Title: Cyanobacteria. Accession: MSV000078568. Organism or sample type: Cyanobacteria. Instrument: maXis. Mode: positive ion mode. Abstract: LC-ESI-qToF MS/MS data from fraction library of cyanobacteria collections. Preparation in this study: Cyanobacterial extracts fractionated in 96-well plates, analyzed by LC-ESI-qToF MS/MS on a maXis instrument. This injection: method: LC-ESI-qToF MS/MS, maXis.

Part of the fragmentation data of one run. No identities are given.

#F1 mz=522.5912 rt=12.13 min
m/z	Intensität
522.596	100
520.576	15
519.514	3
519.356	6
485.442	3
481.228	3
457.683	3
388.849	4
363.938	3
321.862	4
316.893	3
312.326	3
270.322	8
263.132	3
254.282	4
239.253	3
233.106	3
226.949	3
208.207	3
184.887	7
158.962	3
135.002	3

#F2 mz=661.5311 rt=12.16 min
m/z	Intensität
661.537	13
659.474	12
608.402	17
607.393	19
543.776	10
518.774	10
496.269	26
495.266	33
439.203	39
416.048	10
383.139	14
349.243	10
335.252	18
334.246	15
333.241	21
326.889	10
320.851	15
250.147	21
249.146	100
208.141	16
158.967	10
140.118	12

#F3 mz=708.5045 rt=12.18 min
m/z	Intensität
708.509	90
706.457	4
665.452	10
664.454	41
663.547	5
663.452	86
608.399	8
607.493	4
607.394	21
553.337	7
552.327	17
551.328	53
497.272	6
496.269	47
495.265	100
441.221	6
440.237	6
440.206	13
439.202	27
383.151	6
363.172	4
193.084	5

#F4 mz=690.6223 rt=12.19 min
m/z	Intensität
688.621	26
688.445	26
687.661	5
687.441	100
686.440	37

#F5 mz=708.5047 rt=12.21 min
m/z	Intensität
708.512	78
706.680	4
706.477	4
705.681	6
665.461	7
664.456	43
663.454	63
608.391	10
607.393	23
553.328	8
552.333	24
551.329	59
499.258	4
497.273	10
496.267	39
495.265	100
440.204	8
439.203	25
430.915	6
383.142	8
193.083	5
192.122	6

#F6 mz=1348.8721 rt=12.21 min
m/z	Intensität
1348.885	10
688.443	3
687.446	10
686.440	38
685.436	100

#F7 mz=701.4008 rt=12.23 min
m/z	Intensität
701.407	100
699.495	7
699.414	6
698.982	9
698.479	16
697.721	7
677.448	8
599.725	7
567.875	7
566.889	11
498.899	8
464.897	6
431.922	11
430.914	22
401.312	6
363.934	6
362.923	16
296.085	6
288.924	7
226.949	39
158.962	18
147.120	7

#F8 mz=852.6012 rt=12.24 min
m/z	Intensität
852.611	100
850.605	27
712.655	7
685.482	7
611.641	8
610.627	7
579.522	7
560.889	7
503.379	7
488.827	7
482.315	8
478.285	7
431.914	8
362.925	7
331.182	7
228.185	7
214.970	12
192.168	7
191.165	7
187.093	8
173.093	7
77.011	8

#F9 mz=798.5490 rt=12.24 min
m/z	Intensität
796.724	11
796.448	10
795.548	11
689.623	12
686.444	17
685.437	18
672.609	11
663.605	14
663.452	11
662.610	19
634.932	10
511.214	10
467.328	10
464.273	10
430.910	11
226.952	12
200.965	10
140.113	10
138.091	15
137.111	53
136.111	100
134.117	20

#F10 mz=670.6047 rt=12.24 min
m/z	Intensität
670.607	100
668.627	10
668.525	9
667.643	32
667.498	7
648.616	17
648.432	7
640.950	15
631.611	9
628.518	8
599.389	8
507.136	10
412.180	7
301.134	7
300.289	12
289.192	9
282.279	16
264.266	10
226.950	13
220.929	7
218.055	7
90.974	7

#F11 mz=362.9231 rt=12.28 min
m/z	Intensität
361.320	10
361.264	13
349.377	6
344.380	6
325.858	6
305.280	5
295.182	7
295.012	8
275.239	6
237.212	5
229.014	5
228.010	6
227.007	100
198.025	7
190.769	5
159.002	94
136.912	6
135.120	6
131.017	6
109.130	6
69.916	6
56.019	6

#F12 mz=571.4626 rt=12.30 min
m/z	Intensität
569.719	70
569.589	100
569.138	46
568.852	39
558.738	73
552.638	44
551.123	43
541.118	42
540.580	42
528.779	42
502.710	41
455.414	37
439.357	75
386.401	63
371.351	43
345.053	37
336.302	38
313.317	39
302.313	43
298.359	56
210.224	40
189.086	40

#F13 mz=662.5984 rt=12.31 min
m/z	Intensität
660.959	100
660.907	30
648.950	39
619.399	25
607.740	16
607.685	23
595.206	15
551.614	16
529.727	16
496.507	21
495.496	16
494.833	17
489.664	18
427.092	15
335.414	17
289.059	25
249.268	27
221.227	25
217.226	15
213.184	16
193.079	15
137.119	18

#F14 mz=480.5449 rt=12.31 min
m/z	Intensität
478.761	100
478.668	76
447.370	82
446.141	66
442.510	84
441.340	66
439.227	68
420.483	56
413.463	58
412.306	60
408.660	66
347.825	82
347.428	63
343.295	65
279.329	69
277.277	56
176.043	61
161.050	61

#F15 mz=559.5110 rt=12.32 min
m/z	Intensität
557.671	60
557.511	70
556.726	68
556.684	55
534.419	52
516.754	56
493.249	52
480.102	90
463.538	60
425.096	60
357.316	59
322.187	58
321.291	59
289.061	71
269.134	49
229.228	63
227.057	100
222.218	52
221.040	52
171.163	67
159.036	53
135.180	63

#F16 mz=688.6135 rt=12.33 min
m/z	Intensität
686.817	5
686.769	5
686.698	6
686.603	65
685.702	7
685.599	100
642.698	3
641.699	5
618.727	6
570.630	3
569.626	6
359.339	3
357.331	4
329.288	5
289.247	15
288.275	6
250.210	6
249.206	20
248.232	5
247.223	5

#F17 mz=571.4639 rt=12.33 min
m/z	Intensität
569.756	78
569.592	97
569.453	100
568.723	81
565.521	53
565.270	49
555.395	49
538.444	59
537.617	51
530.699	58
439.976	58
439.254	58
357.308	51
284.179	47
266.044	51
231.175	51
227.008	49
189.194	59
151.193	47
146.155	51
130.103	67
117.102	64

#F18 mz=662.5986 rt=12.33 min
m/z	Intensität
660.802	100
659.705	21
658.521	15
646.793	19
628.556	16
604.749	16
495.384	24
439.298	19
380.350	14
373.335	16
344.970	16
336.338	15
282.349	17
264.334	17
256.321	15
252.938	22
249.226	19
249.203	44
236.220	14
227.002	20
147.150	15
117.120	14

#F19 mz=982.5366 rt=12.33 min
m/z	Intensität
980.984	22
980.780	100
979.924	17
979.807	17
978.867	23
978.730	21
841.107	18
614.796	36
613.789	61
612.788	97
610.773	21
579.925	18
372.994	19
371.000	60
292.066	43
290.065	31
289.002	18
278.006	18
227.003	25
218.142	17
165.114	18
159.000	24

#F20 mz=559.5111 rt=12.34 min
m/z	Intensität
559.515	100
556.057	24
524.969	21
513.482	19
498.839	20
493.239	20
441.326	18
426.472	20
424.983	18
412.292	21
394.290	19
386.261	18
363.004	21
357.000	19
354.008	20
352.972	24
288.990	29
235.126	19
227.018	20
216.973	19
152.975	17
127.103	24

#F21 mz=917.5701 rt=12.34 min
m/z	Intensität
915.876	88
899.785	41
858.761	100
857.768	39
856.744	50
855.751	59
812.741	39
811.740	44
753.173	37
679.472	40
626.990	37
605.418	42
592.396	36
591.395	35
545.386	47
531.365	50
528.702	40
519.361	38
440.269	35
257.161	46
232.278	39
227.009	57

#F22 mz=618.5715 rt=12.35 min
m/z	Intensität
618.579	100
616.604	7
616.505	17
615.534	9
615.489	22
614.471	6
604.953	5
598.859	6
586.600	5
559.482	6
522.572	8
410.853	5
357.233	5
349.929	5
264.268	12
250.152	8
249.148	19
248.179	5
226.951	9
193.121	6
186.104	6
95.088	6

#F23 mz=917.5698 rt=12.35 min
m/z	Intensität
917.580	100
915.649	9
915.603	7
914.776	9
914.705	10
914.666	10
913.738	10
857.539	7
856.538	12
855.542	17
811.542	15
691.318	13
638.291	10
591.257	12
580.256	7
579.254	13
565.964	7
545.256	12
531.245	10
362.927	10
294.943	7
226.955	10

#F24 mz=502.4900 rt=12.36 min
m/z	Intensität
502.493	100
500.517	24
500.361	6
500.242	7
499.410	11
467.282	8
460.471	7
456.219	7
437.250	7
391.124	7
362.928	8
259.097	8
259.023	7
227.954	13
226.948	28
222.091	8
158.970	8

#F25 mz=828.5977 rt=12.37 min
m/z	Intensität
828.608	100
826.610	77
825.688	3
613.647	4
612.642	5
585.620	4
584.610	5
288.926	3
216.972	4
214.974	3

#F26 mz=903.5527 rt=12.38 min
m/z	Intensität
903.564	100
901.609	18
901.585	14
871.567	13
625.280	16
609.236	17
608.261	43
607.258	47
592.258	22
591.261	14
589.238	16
580.259	14
579.251	19
566.243	13
565.244	19
549.246	18
547.223	14
533.220	14
476.229	20
305.168	13
226.952	27
214.972	13

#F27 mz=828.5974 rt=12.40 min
m/z	Intensität
828.607	100
826.702	4
826.608	90
689.627	3
688.620	3
612.647	5
585.615	3
584.617	4
560.866	3
214.970	3

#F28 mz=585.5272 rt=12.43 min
m/z	Intensität
585.534	100
583.568	6
583.420	12
582.900	8
582.396	19
581.028	6
555.886	8
554.363	7
537.533	9
519.827	7
496.562	7
487.363	6
410.703	8
379.914	9
378.910	6
362.922	11
327.895	8
281.748	7
243.948	7
228.191	6
221.187	7
105.032	6

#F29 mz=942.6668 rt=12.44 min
m/z	Intensität
942.668	21
940.684	32
939.638	16
813.550	23
812.536	36
742.526	13
729.490	12
728.481	18
727.507	15
634.883	13
529.535	16
528.549	15
467.532	16
466.533	100
430.912	17
414.151	13
362.925	19
344.330	13
265.960	13
226.952	30
158.963	16
90.946	13

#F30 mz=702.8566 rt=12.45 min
m/z	Intensität
700.672	17
700.486	25
699.552	13
698.989	24
698.470	18
676.526	12
669.463	17
567.879	18
566.889	40
498.903	25
494.555	13
467.530	16
466.534	14
431.924	26
430.912	100
428.893	12
363.927	21
362.928	45
301.213	14
226.951	66
158.963	47
146.115	11

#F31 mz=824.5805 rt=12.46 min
m/z	Intensität
824.585	32
822.651	16
822.602	25
821.705	19
821.589	20
803.552	18
686.613	19
613.646	32
612.640	100
592.699	16
585.611	24
584.612	53
582.596	16
302.295	16
278.902	19
244.953	17
226.947	44
216.968	40
214.968	23
158.960	19
136.050	23
135.078	16

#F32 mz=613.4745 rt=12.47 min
m/z	Intensität
613.479	100
611.545	63
611.496	20
611.420	43
610.494	32
577.359	11
576.887	19
576.375	10
565.362	10
534.195	10
522.553	10
334.205	15
333.210	12
315.251	11
308.315	12
272.972	10
249.142	18
247.170	10
228.811	10
226.950	10
158.963	10
146.117	12

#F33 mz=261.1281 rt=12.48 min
m/z	Intensität
259.113	100
259.028	33
258.303	39
258.280	32
219.102	35
204.974	38
172.016	36
120.085	41

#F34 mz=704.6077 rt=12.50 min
m/z	Intensität
704.618	100
702.396	11
701.681	16
701.454	14
701.393	30
663.465	15
567.896	11
566.880	22
551.342	16
498.903	17
495.580	22
495.264	15
466.535	17
430.914	49
327.236	11
311.160	16
302.854	12
298.327	12
288.922	15
249.142	11
226.953	89
158.962	24

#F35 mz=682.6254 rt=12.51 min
m/z	Intensität
682.630	100
680.625	35
665.620	49
663.458	41
650.915	43
619.581	70
618.579	55
613.422	29
612.894	28
531.953	30
466.539	41
412.853	32
397.241	30
359.248	61
357.243	40
329.210	51
280.264	39
249.148	53
248.178	43
226.954	30
220.931	41
180.104	31

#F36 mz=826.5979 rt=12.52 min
m/z	Intensität
826.597	100
824.756	4
824.584	8
823.610	4
823.534	4
691.610	3
688.611	3
619.566	3
612.639	9
585.614	4
584.601	8
556.866	3
550.494	3
422.868	3
350.890	4
288.914	5
245.002	4
230.193	3
226.949	8
216.967	6
216.929	3
158.967	4

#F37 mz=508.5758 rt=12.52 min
m/z	Intensität
508.577	100
472.255	4
440.142	3
439.148	6
430.902	4
429.152	3
411.260	3
376.255	4
371.158	8
286.306	3
284.333	3
284.293	4
271.278	3
270.312	6
268.294	3
258.265	3
256.291	4
256.264	3
239.953	4
226.949	6
206.883	3
133.097	3
